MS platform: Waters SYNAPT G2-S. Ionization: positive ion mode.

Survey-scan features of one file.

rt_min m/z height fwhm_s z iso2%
6.49 360.140 5.7e2 10 - -
6.49 548.906 5.1e2 9 - -
6.49 544.914 4.9e2 10 - -
6.53 527.886 5.8e2 8 - -
6.53 542.907 5.6e2 11 - -
6.53 506.206 5.6e2 10 - -
6.55 1058.281 6.3e2 16 - -
6.57 550.901 9.6e2 32 - -
6.57 402.401 6.1e2 9 - -
6.57 344.110 5.5e2 9 - -
6.59 125.107 5.5e2 6 - -
6.59 223.104 5.1e2 5 - -
6.61 241.267 8.4e2 52 - -
6.61 910.235 8.3e2 12 - -
6.63 1128.304 6.5e2 10 - -
6.66 147.008 5.2e2 18 - -
6.68 102.090 1.0e3 35 - -
6.68 227.087 6.2e2 36 - -
6.68 516.230 5.9e2 14 - -
6.68 414.160 5.4e2 26 - -
6.68 1132.295 6.1e2 17 - -
6.68 548.907 5.7e2 6 - -
6.68 312.150 5.5e2 21 - -
6.69 183.110 8.8e2 21 - -
6.69 164.125 8.4e2 10 - -
6.69 361.137 5.9e2 13 - -
6.70 984.250 9.3e2 8 - -
6.70 449.189 7.5e2 8 - -
6.70 307.125 6.7e2 11 - -
6.70 215.171 4.9e2 14 - -
6.74 365.137 5.7e2 26 - -
6.74 142.084 5.1e2 45 - -
6.76 525.885 6.1e2 8 - -
6.76 687.192 5.7e2 8 - -
6.79 542.913 7.2e2 32 - -
6.79 143.115 6.6e2 28 - -
6.79 169.094 6.0e2 15 - -
6.81 1131.284 5.9e2 12 - -
6.81 414.163 5.7e2 11 - -
6.81 527.885 5.4e2 22 - -
6.82 184.093 5.1e2 7 - -
6.82 543.913 5.1e2 11 - -
6.82 410.175 5.1e2 11 - -
6.83 343.288 5.1e2 10 - -
6.83 295.123 5.1e2 15 - -
6.85 984.261 7.2e2 19 1 -
6.85 534.871 6.9e2 17 - -
6.85 910.238 9.1e2 27 - -
6.85 352.208 7.9e2 30 - -
6.85 456.235 5.9e2 13 - -
6.85 1132.288 5.7e2 26 - -
6.85 395.182 5.7e2 4 - -
6.85 275.103 5.4e2 3 - -
6.85 244.113 4.9e2 47 - -
6.86 115.956 6.6e2 17 - -
6.86 211.140 6.4e2 36 - -
6.86 544.911 5.3e2 26 - -
6.86 326.369 8.2e2 4 - -
6.86 554.279 5.4e2 15 - -
6.86 138.089 5.1e2 10 - -
6.88 439.209 6.9e2 26 - -
6.90 276.085 7.7e2 32 - -
6.90 271.194 6.4e2 2 - -
6.90 330.100 6.0e2 6 - -
6.90 390.156 5.9e2 20 - -
6.90 275.101 9.1e2 30 - -
6.90 297.139 7.9e2 17 - -
6.90 710.195 7.5e2 32 - -
6.90 287.088 5.4e2 4 - -
6.91 166.084 8.1e2 14 - -
6.91 163.072 7.8e2 9 - -
6.91 1131.294 7.0e2 20 - -
6.91 195.118 6.7e2 18 - -
6.91 233.042 6.0e2 15 - -
6.91 911.242 5.6e2 17 - -
6.91 596.185 5.4e2 30 - -
6.91 818.342 5.2e2 9 - -
6.91 418.160 5.1e2 10 - -
6.93 143.116 4.9e2 27 - -
6.97 686.195 7.4e2 12 - -
6.97 355.063 7.0e2 12 - -
6.99 271.197 6.6e2 15 - -
6.99 225.155 5.7e2 10 - -
7.02 189.120 7.1e2 9 - -
7.02 312.222 6.2e2 16 - -
7.02 215.171 5.5e2 26 - -
7.02 169.131 5.4e2 45 - -
7.04 347.128 8.3e2 9 - -
7.04 173.126 6.9e2 29 - -
7.04 124.085 5.0e2 19 - -
7.04 402.089 8.8e2 19 - -
7.04 360.142 7.8e2 6 - -
7.04 347.308 6.5e2 9 - -
7.04 158.994 5.7e2 26 - -
7.04 542.908 5.4e2 25 - -
7.06 122.079 6.9e2 30 - -
7.08 233.045 5.4e2 18 - -
7.10 320.110 1.0e3 33 - -
7.10 127.073 9.2e2 9 - -
7.10 303.083 6.6e2 23 - -
